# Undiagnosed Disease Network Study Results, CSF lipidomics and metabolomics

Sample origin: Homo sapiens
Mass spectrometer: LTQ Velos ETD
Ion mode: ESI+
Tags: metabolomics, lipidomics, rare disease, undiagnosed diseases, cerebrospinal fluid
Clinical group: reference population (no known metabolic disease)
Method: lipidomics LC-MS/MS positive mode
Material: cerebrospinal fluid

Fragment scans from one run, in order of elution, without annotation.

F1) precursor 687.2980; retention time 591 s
  147.118  2
  198.993  19
  239.048  3
  245.095  2
  331.087  23
  387.150  65
  519.112  14
  575.175  77
  631.237  100
  687.301  23

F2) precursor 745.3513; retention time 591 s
  145.178  5
  174.920  5
  261.955  5
  387.148  15
  406.424  5
  525.312  5
  575.164  11
  631.237  67
  687.300  100
  745.355  14

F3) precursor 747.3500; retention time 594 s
  687.338  25
  688.317  53
  689.292  100
  691.739  3
  729.669  2
  739.112  2

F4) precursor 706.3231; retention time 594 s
  99.981  7
  147.036  7
  198.857  7
  212.904  6
  389.147  37
  521.111  7
  577.172  48
  632.254  8
  633.235  100
  689.298  49

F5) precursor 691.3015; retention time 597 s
  200.990  28
  389.147  42
  390.150  62
  391.153  23
  577.171  22
  578.175  81
  579.177  55
  634.238  100
  635.240  84
  691.304  27

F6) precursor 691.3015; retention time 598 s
  389.160  1
  390.144  2
  577.160  1
  578.180  4
  579.159  2
  633.546  20
  634.347  100
  635.186  43
  691.292  3

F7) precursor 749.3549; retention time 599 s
  664.033  1
  688.323  3
  689.320  59
  690.321  100
  691.363  22
  730.962  2
  731.621  2
  740.136  4

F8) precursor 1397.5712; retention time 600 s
  709.318  100
  710.375  33
  711.343  95

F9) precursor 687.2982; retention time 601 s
  147.117  2
  198.993  19
  239.047  3
  275.023  2
  331.087  24
  387.150  66
  519.111  14
  575.174  77
  631.236  100
  687.299  24

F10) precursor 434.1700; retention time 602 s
  237.104  25
  385.081  100
  385.741  3
  415.451  2
  417.033  37

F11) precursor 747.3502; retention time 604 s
  557.367  2
  606.942  2
  662.253  5
  687.433  14
  688.430  35
  689.366  100
  715.601  3
  729.612  6
  730.822  4
  738.853  4

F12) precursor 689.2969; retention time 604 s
  200.989  24
  333.084  30
  388.153  19
  389.147  72
  521.108  18
  576.177  22
  577.171  91
  632.240  23
  633.235  100
  689.298  20

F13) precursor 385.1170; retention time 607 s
  133.102  1
  146.153  1
  163.038  100
  181.008  6
  237.113  2
  281.137  5
  325.216  1
  328.223  6
  329.293  5
  367.105  4

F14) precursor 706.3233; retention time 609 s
  450.321  5
  621.318  16
  630.524  5
  646.379  19
  647.255  9
  648.319  8
  674.645  5
  687.649  6
  688.601  27
  689.309  100

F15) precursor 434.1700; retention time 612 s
  237.129  28
  322.966  9
  349.175  8
  371.140  8
  374.068  12
  385.031  93
  399.129  17
  415.296  16
  416.297  60
  417.195  100

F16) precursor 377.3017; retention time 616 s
  97.064  24
  109.100  23
  123.080  28
  123.118  32
  133.087  32
  165.022  24
  235.065  60
  261.044  93
  279.055  100
  289.139  27

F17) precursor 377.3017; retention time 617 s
  92.112  20
  132.067  34
  195.175  30
  247.089  17
  261.101  22
  317.223  23
  319.153  17
  341.364  20
  359.268  100
  360.282  25

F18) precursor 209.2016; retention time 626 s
  113.117  9
  139.141  17
  149.054  53
  151.087  11
  152.194  20
  153.146  12
  167.165  36
  182.199  30
  191.177  100
  192.151  11

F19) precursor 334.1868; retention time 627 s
  97.117  6
  212.269  6
  224.281  8
  238.172  9
  252.250  6
  264.314  7
  278.219  9
  299.273  27
  316.196  9
  317.254  100

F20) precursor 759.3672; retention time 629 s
  120.966  31
  219.174  35
  374.208  40
  385.276  26
  407.256  34
  408.259  19
  505.233  41
  506.237  36
  645.252  54
  701.315  100

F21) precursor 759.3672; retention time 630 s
  374.170  10
  505.265  41
  506.373  14
  683.636  5
  691.356  5
  699.333  4
  700.822  10
  701.424  100
  703.415  5
  741.556  8

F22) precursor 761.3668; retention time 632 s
  219.250  18
  506.277  13
  507.360  7
  570.256  12
  571.337  13
  701.405  18
  702.439  55
  703.384  100
  743.591  28
  744.590  16

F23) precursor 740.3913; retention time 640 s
  218.869  3
  229.100  5
  237.871  3
  487.154  3
  548.251  6
  549.255  19
  550.258  4
  557.416  3
  705.330  3
  740.392  100

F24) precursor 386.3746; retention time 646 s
  91.047  12
  161.182  14
  196.971  12
  255.146  12
  326.000  21
  331.149  26
  341.357  14
  351.261  26
  368.267  31
  369.311  100

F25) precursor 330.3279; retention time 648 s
  269.243  1
  312.300  91
  313.319  100

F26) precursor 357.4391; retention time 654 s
  225.049  16
  227.225  19
  269.109  19
  283.195  21
  297.246  16
  310.319  63
  311.321  74
  325.287  13
  339.164  100
  340.157  10

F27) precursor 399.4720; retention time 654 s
  115.103  10
  146.081  23
  199.083  18
  255.184  12
  267.102  8
  299.138  100
  311.286  31
  353.355  10
  381.215  32
  382.241  12

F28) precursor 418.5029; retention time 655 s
  98.975  6
  357.438  12
  358.337  2
  358.356  2
  375.446  2
  376.456  100
  377.460  26

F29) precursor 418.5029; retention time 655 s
  341.266  2
  357.393  14
  359.427  100
  360.362  5
  375.346  2
  376.413  33
  377.382  13
  383.198  2
  400.352  5
  401.246  14

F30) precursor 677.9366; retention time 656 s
  358.444  100
  359.389  8
  376.408  7
  661.493  3

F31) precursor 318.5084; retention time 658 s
  102.070  25
  106.146  30
  174.206  20
  208.231  36
  222.887  95
  232.108  28
  296.699  31
  300.296  100

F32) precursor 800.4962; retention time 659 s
  104.994  9
  219.175  54
  220.095  8
  306.077  6
  582.325  8
  582.842  7
  744.433  100
  748.990  7
  783.473  9
  800.498  63

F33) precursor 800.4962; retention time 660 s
  482.392  7
  582.651  11
  715.200  21
  740.331  31
  741.947  17
  742.678  14
  744.544  100
  756.673  7
  782.372  15
  783.440  17

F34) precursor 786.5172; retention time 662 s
  467.353  29
  701.157  98
  704.775  85
  726.530  82
  727.449  31
  728.468  48
  742.612  26
  760.589  28
  768.492  71
  769.421  100

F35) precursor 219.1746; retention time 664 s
  134.944  2
  149.197  2
  159.082  4
  161.085  1
  173.107  2
  177.180  11
  178.098  2
  201.175  13
  203.184  7
  219.175  100

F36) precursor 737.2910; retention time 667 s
  381.090  2
  437.154  100
  437.772  3
  625.217  1
  681.271  49

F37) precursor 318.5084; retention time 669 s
  95.127  100
  97.124  20
  108.147  27
  109.137  12
  115.115  8
  127.170  20
  157.138  27
  169.085  11
  300.272  25
  301.118  69

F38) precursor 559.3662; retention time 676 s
  427.290  19
  447.227  25
  499.211  26
  501.353  23
  503.396  15
  523.481  24
  540.701  51
  541.421  100
  542.490  27
  550.234  17

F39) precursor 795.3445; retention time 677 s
  150.092  6
  203.830  6
  367.319  6
  383.915  6
  413.270  13
  437.142  100
  681.224  11
  712.486  9
  737.293  56
  752.590  9

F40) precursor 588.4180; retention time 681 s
  501.290  68
  502.893  30
  528.553  44
  529.492  21
  545.107  31
  551.525  20
  553.370  35
  569.449  65
  570.497  100
  571.300  76

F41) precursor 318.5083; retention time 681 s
  99.123  21
  123.046  19
  126.160  29
  157.108  40
  177.179  16
  255.236  32
  274.103  28
  283.261  16
  300.284  43
  301.096  100

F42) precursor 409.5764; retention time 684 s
  108.112  6
  109.082  100
  110.070  2
  351.237  1
  391.401  15

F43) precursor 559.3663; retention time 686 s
  237.159  2
  483.272  3
  499.215  6
  501.211  6
  503.215  100
  504.195  3
  515.141  4
  523.593  3
  541.289  18
  542.302  13

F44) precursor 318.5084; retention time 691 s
  95.118  100
  99.103  40
  115.088  25
  127.133  41
  143.164  36
  157.100  69
  255.237  25
  259.081  20
  300.189  50
  301.181  84

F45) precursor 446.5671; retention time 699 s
  104.056  8
  128.093  11
  147.103  100

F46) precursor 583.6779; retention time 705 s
  219.245  26
  493.331  31
  495.208  31
  498.495  42
  523.235  54
  524.410  33
  525.468  99
  547.295  65
  565.309  100
  566.299  56

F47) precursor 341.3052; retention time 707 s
  81.051  27
  83.091  23
  95.064  36
  97.050  47
  109.092  33
  123.057  28
  137.053  23
  267.231  69
  285.245  100
  323.144  41

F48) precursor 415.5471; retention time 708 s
  115.053  100
  116.059  1
  415.547  58

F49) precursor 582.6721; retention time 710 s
  495.352  14
  497.231  16
  522.223  24
  523.222  46
  524.378  28
  525.301  18
  526.255  21
  547.371  17
  564.420  63
  565.345  100

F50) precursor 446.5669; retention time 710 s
  104.037  6
  105.051  7
  128.062  8
  147.060  100
  386.787  13
  411.142  8
  428.216  24
  429.142  61
  430.112  16
  431.104  6

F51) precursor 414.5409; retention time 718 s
  114.092  4
  115.104  100
  146.099  12
  147.089  5
  301.203  3
  302.165  4

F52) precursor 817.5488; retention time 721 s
  217.089  1
  219.151  8
  575.137  2
  576.230  60
  632.242  100
  632.971  2
  670.342  2
  688.296  27
  799.553  1
  800.733  3

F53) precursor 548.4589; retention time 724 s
  462.904  24
  487.691  23
  488.388  19
  489.218  34
  490.321  53
  513.351  18
  529.738  35
  530.503  80
  531.285  100
  539.893  26

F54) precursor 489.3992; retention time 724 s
  162.111  20
  163.095  5
  163.117  65
  164.101  5
  191.112  7
  204.100  6
  205.106  100
  206.112  94
  223.139  63
  429.379  19

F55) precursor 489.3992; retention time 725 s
  163.120  5
  205.142  27
  206.138  22
  223.176  100
  428.423  9
  429.386  22
  456.466  31
  457.376  78
  470.445  15
  471.417  20

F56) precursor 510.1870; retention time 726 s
  237.088  12
  238.082  5
  239.063  11
  313.078  2
  459.103  1
  461.083  100

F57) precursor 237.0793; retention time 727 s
  136.971  9
  175.155  6
  177.160  15
  179.169  28
  181.206  8
  191.222  17
  195.242  7
  201.215  10
  219.119  100
  220.156  19

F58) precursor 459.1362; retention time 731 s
  163.061  19
  221.085  11
  237.080  100
  281.052  6
  345.162  5
  346.166  16
  355.071  10
  401.225  5
  402.228  31
  403.232  11

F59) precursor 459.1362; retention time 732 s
  163.134  2
  237.089  100
  355.133  2
  399.028  3
  401.306  11
  402.241  39
  403.208  16
  430.792  5
  441.336  6
  442.321  3

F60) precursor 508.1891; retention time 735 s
  237.090  30
  311.101  2
  447.993  1
  449.235  1
  450.302  2
  459.118  100
  489.672  3
  490.514  5
  491.403  8
  499.714  1

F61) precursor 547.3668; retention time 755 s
  387.202  7
  417.207  15
  459.254  13
  487.237  28
  489.384  15
  511.164  8
  512.420  10
  515.405  13
  529.289  100
  530.373  84

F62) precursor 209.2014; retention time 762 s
  138.096  3
  139.072  16
  149.119  43
  151.157  9
  152.194  17
  163.094  6
  167.005  32
  181.146  7
  191.115  100
  192.215  11

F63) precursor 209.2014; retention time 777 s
  135.092  6
  139.177  15
  149.090  39
  151.175  9
  167.103  33
  181.201  6
  182.226  27
  191.070  86
  192.231  13
  209.201  100

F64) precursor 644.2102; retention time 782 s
  223.032  9
  357.027  13
  371.084  18
  372.157  9
  373.073  23
  447.214  22
  594.558  21
  595.178  100
  609.307  21
  627.445  22

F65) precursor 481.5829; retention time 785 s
  120.081  10
  121.063  2
  121.087  76
  122.090  2
  131.049  1
  163.076  3
  181.108  100
  182.112  3

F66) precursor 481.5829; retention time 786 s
  120.050  5
  121.056  25
  181.087  100
  182.193  3
  420.707  9
  422.190  2
  423.244  3
  448.681  13
  463.354  9
  464.311  2

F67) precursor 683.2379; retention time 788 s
  553.485  69
  598.205  29
  599.084  31
  623.230  76
  624.200  32
  625.390  80
  627.355  90
  639.097  46
  665.412  100
  674.300  55

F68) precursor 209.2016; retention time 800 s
  113.149  5
  123.117  5
  135.151  4
  149.045  51
  151.141  11
  152.145  16
  166.998  37
  173.223  5
  177.102  4
  191.187  100

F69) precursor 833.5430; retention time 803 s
  280.974  57
  283.227  58
  298.994  100
  327.290  65
  489.158  27
  533.220  24
  535.473  37
  581.205  33
  625.267  32
  689.407  74

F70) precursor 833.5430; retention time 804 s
  298.951  100
  489.174  77
  533.206  50
  563.238  34
  591.392  30
  607.268  40
  625.286  30
  689.373  72
  815.461  49
  816.660  26

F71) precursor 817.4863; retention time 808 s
  203.005  1
  264.932  3
  282.935  100
  535.407  29
  547.173  3
  557.415  28
  575.417  6
  591.286  1
  609.338  2
  799.479  3

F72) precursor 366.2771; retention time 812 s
  121.011  100
  123.110  1
  211.172  28
  229.196  18
  306.312  1
  308.203  1
  348.299  6
  349.222  2

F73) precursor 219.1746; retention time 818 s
  109.147  25
  135.069  15
  159.004  62
  161.128  29
  163.108  17
  173.064  18
  175.212  16
  177.155  42
  201.132  100
  203.221  24

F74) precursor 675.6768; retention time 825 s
  135.117  4
  184.074  100
  185.077  29
  186.079  11
  213.146  3
  257.158  3
  303.308  7
  321.315  11
  325.705  3
  338.342  40

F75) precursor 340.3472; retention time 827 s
  111.085  4
  213.228  4
  227.261  4
  241.259  5
  269.308  3
  283.294  4
  304.320  47
  305.290  49
  322.330  91
  323.319  100

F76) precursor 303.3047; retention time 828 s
  121.082  9
  135.082  20
  149.130  18
  163.133  15
  177.154  9
  191.183  8
  205.163  8
  233.213  7
  247.254  8
  303.303  100

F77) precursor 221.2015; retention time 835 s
  125.088  18
  137.019  10
  161.049  16
  163.156  12
  165.091  10
  175.157  23
  179.121  13
  193.210  20
  203.147  100
  204.143  16

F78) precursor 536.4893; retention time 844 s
  133.080  5
  239.113  40
  273.197  4
  281.082  2
  379.281  100
  379.957  4
  503.138  2
  518.816  10
  519.482  40
  527.573  2

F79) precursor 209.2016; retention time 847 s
  100.138  9
  124.123  7
  139.114  23
  149.101  46
  151.118  7
  152.169  19
  153.183  11
  167.107  34
  191.095  100
  192.173  23

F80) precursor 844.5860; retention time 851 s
  408.230  48
  588.576  70
  626.436  100
  634.968  28
  760.071  25
  786.378  36
  788.631  69
  824.477  25
  826.621  38
  827.488  26

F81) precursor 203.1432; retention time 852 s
  119.106  14
  121.059  22
  143.083  100
  145.144  36
  147.098  17
  157.164  19
  159.148  8
  161.184  97
  185.196  49
  188.090  16

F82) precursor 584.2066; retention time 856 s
  237.045  17
  238.049  7
  239.038  12
  313.078  2
  371.075  2
  372.108  2
  373.077  4
  534.277  13
  535.108  100
  535.785  3

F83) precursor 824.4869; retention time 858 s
  386.123  8
  604.461  13
  605.331  58
  606.448  100
  739.479  11
  764.583  9
  767.483  24
  768.522  22
  806.692  6
  807.651  8

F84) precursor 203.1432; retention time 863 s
  107.124  2
  135.110  2
  143.168  64
  147.055  5
  157.183  2
  161.148  17
  161.950  4
  175.229  14
  185.136  16
  203.145  100

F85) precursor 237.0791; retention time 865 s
  109.139  6
  123.034  10
  137.133  6
  177.130  12
  179.145  22
  191.169  9
  195.073  11
  201.158  6
  219.104  100
  220.220  12

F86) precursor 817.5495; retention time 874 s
  219.143  100
  576.243  11
  632.518  8
  687.628  10
  688.423  22
  742.925  7
  743.818  23
  744.559  61
  799.628  8
  800.737  18

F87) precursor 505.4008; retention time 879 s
  407.353  49
  445.332  29
  446.292  12
  447.160  16
  448.193  10
  461.141  11
  469.334  16
  487.248  61
  488.303  51
  496.998  100

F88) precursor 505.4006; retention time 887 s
  385.297  14
  421.084  26
  445.360  36
  446.426  14
  447.240  23
  469.289  20
  487.341  100
  488.400  72
  496.822  97
  497.483  47

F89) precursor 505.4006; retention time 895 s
  445.235  21
  446.272  13
  447.157  23
  462.142  12
  469.338  19
  470.109  16
  487.491  100
  488.460  39
  496.820  67
  497.432  45

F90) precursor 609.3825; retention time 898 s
  363.241  14
  419.130  80
  475.309  100
  521.399  13
  549.323  35
  551.059  32
  553.368  26
  590.643  14
  591.407  37
  592.332  24

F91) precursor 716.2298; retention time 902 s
  223.064  13
  237.080  63
  266.999  13
  281.052  26
  285.010  26
  299.062  15
  341.018  48
  355.070  100
  359.029  34
  429.090  16

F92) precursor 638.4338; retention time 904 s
  116.885  7
  117.069  7
  129.862  7
  297.363  7
  337.383  7
  360.386  8
  520.500  8
  525.184  8
  526.184  29
  582.247  100

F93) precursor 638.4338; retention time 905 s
  548.635  11
  553.279  15
  578.325  13
  580.416  19
  581.343  22
  582.305  100
  594.309  10
  620.359  20
  621.356  19
  629.714  65

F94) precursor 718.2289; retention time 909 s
  357.059  8
  373.212  8
  429.056  13
  430.117  10
  431.066  28
  445.111  9
  447.087  20
  652.983  8
  669.067  100
  683.233  39

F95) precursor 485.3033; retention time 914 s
  123.042  24
  181.085  21
  349.227  45
  350.232  24
  354.182  45
  367.240  97
  368.242  35
  378.219  24
  466.307  100
  467.318  28

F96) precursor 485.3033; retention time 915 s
  353.203  22
  367.321  48
  397.084  27
  425.164  62
  427.215  24
  438.370  42
  466.528  61
  467.429  100
  468.378  26
  476.686  23

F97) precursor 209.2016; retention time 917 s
  124.131  9
  139.175  16
  149.034  38
  151.072  9
  152.140  18
  153.125  9
  167.068  31
  181.184  3
  191.112  85
  209.202  100

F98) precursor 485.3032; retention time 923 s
  123.042  47
  164.921  96
  181.083  100
  239.128  42
  253.140  41
  297.132  44
  325.159  42
  329.176  53
  353.195  55
  425.180  73

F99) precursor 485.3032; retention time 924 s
  359.184  7
  397.176  6
  411.218  4
  425.159  15
  427.183  7
  467.347  22
  468.366  8
  476.142  4
  476.883  4
  485.298  100

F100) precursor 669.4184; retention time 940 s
  469.345  7
  539.348  14
  586.958  7
  609.399  17
  611.379  100
  613.483  22
  633.550  12
  651.480  16
  660.454  15
  662.139  9

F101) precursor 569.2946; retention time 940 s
  345.045  1
  401.107  19
  457.170  100
  513.233  15

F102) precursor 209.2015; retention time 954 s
  124.166  11
  139.101  22
  149.062  71
  151.164  16
  152.184  25
  153.071  10
  163.192  8
  167.057  42
  191.055  100
  192.211  19

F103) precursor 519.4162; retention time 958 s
  437.014  16
  459.127  44
  460.004  16
  461.266  34
  475.229  18
  483.244  15
  501.383  100
  502.390  28
  507.898  16
  513.612  20

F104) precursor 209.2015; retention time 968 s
  121.090  8
  139.108  20
  149.053  62
  151.155  9
  152.185  30
  153.138  13
  163.142  10
  166.961  40
  191.077  100
  192.225  12

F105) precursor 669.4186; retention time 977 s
  477.166  4
  569.556  4
  574.113  3
  609.262  3
  610.880  9
  611.513  100
  613.650  4
  651.420  10
  653.474  3
  658.517  4

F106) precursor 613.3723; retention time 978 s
  443.176  2
  444.182  8
  445.184  10
  499.241  5
  500.244  46
  501.247  100
  556.307  5
  557.310  27
  613.373  3

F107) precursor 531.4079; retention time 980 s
  123.041  2
  125.160  3
  167.205  4
  185.230  4
  273.211  43
  291.181  31
  345.207  100
  345.822  2
  363.204  2
  513.367  48

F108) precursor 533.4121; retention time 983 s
  273.220  34
  274.213  36
  275.188  19
  291.226  26
  292.223  28
  345.330  65
  346.253  100
  347.191  51
  514.404  91
  515.378  40

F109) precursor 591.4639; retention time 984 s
  269.258  5
  385.014  8
  459.290  8
  505.964  5
  531.282  20
  532.478  30
  533.491  96
  573.346  100
  574.483  52
  580.851  10

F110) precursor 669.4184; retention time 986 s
  365.288  7
  383.174  9
  435.908  7
  441.269  7
  581.338  15
  608.640  6
  609.488  18
  611.374  94
  651.384  17
  669.421  100

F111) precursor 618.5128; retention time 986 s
  450.149  2
  498.208  2
  530.537  3
  531.422  100
  559.642  3
  583.345  2
  596.523  2
  600.307  7
  601.378  6
  609.680  2

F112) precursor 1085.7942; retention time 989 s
  555.329  100
  583.250  58
  723.568  92
  820.029  62
  825.454  60
  897.791  60
  987.096  88
  1027.660  76
  1041.907  77
  1050.341  63

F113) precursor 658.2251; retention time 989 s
  163.061  7
  165.057  1
  223.065  1
  237.080  100
  238.081  30
  239.077  42
  281.052  1
  311.099  5
  312.100  2
  313.096  4

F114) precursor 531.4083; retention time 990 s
  97.086  2
  111.102  9
  125.152  3
  167.195  4
  273.172  44
  291.158  32
  345.174  100
  345.854  3
  363.145  2
  513.359  59

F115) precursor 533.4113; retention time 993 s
  273.180  21
  274.180  25
  275.202  40
  292.200  20
  293.175  28
  345.218  29
  346.238  67
  347.216  100
  514.472  27
  515.417  83

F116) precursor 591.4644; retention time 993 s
  187.179  13
  301.222  14
  355.189  14
  362.347  14
  532.516  94
  533.410  88
  556.370  27
  573.633  80
  574.475  100
  575.136  15

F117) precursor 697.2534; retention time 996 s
  401.215  29
  567.322  31
  609.420  21
  612.154  21
  637.379  63
  638.585  47
  639.527  50
  678.638  28
  679.519  100
  680.536  46

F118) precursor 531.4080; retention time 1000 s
  97.048  2
  111.103  10
  122.990  2
  125.108  2
  167.116  5
  185.159  4
  273.135  44
  291.140  29
  345.190  100
  513.307  59
